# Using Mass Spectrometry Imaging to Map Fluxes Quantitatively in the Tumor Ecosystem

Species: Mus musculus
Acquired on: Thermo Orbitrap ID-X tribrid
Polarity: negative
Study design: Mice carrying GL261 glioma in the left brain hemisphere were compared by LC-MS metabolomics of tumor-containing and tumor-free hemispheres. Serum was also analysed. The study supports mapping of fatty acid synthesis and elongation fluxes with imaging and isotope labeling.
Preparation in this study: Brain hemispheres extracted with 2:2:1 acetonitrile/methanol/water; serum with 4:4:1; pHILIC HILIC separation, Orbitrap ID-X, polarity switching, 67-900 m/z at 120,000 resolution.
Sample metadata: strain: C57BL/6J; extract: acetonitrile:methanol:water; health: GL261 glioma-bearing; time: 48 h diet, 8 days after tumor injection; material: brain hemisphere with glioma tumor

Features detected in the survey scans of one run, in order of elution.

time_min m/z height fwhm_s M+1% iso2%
13.54 144.954 1.2e4 8 - -
13.54 154.915 1.0e4 8 - -
13.54 95.980 7.7e3 30 - -
13.54 88.040 6.6e3 16 - -
13.54 83.025 5.6e3 16 - -
13.54 74.968 4.8e3 8 - -
13.54 107.934 4.0e3 67 - -
13.54 398.792 3.7e3 10 - -
13.54 464.763 2.9e3 8 - -
13.54 135.045 2.5e3 36 - -
13.54 93.009 2.2e3 103 - -
13.54 344.823 2.1e3 10 - -
13.54 442.782 2.0e3 10 - -
13.54 94.001 2.0e3 74 - -
13.54 412.799 1.8e3 8 - -
13.54 100.040 1.8e3 74 - -
13.54 91.030 1.6e3 10 - -
13.54 404.826 1.5e3 12 - -
13.57 276.854 2.0e4 18 - -
13.57 158.970 1.3e4 10 - -
13.57 358.799 1.1e4 16 - -
13.57 123.902 9.9e3 28 - -
13.57 194.908 7.5e3 14 - -
13.57 320.843 6.1e3 16 - -
13.57 87.009 5.0e3 24 - -
13.57 278.852 4.0e3 18 - -
13.57 282.888 3.9e3 14 - -
13.57 414.766 3.8e3 16 - -
13.57 420.800 3.3e3 16 - -
13.57 480.738 2.6e3 8 - -
13.57 90.028 2.3e3 23 - -
13.57 160.955 2.0e3 16 - -
13.57 304.849 1.7e3 8 - -
13.57 334.851 1.6e3 24 - -
13.57 494.744 1.4e3 6 - -
13.57 416.764 1.4e3 12 - -
13.60 114.980 1.6e4 14 - -
13.60 72.969 1.0e4 22 - -
13.60 196.926 7.3e3 16 - -
13.60 125.900 4.2e3 64 - -
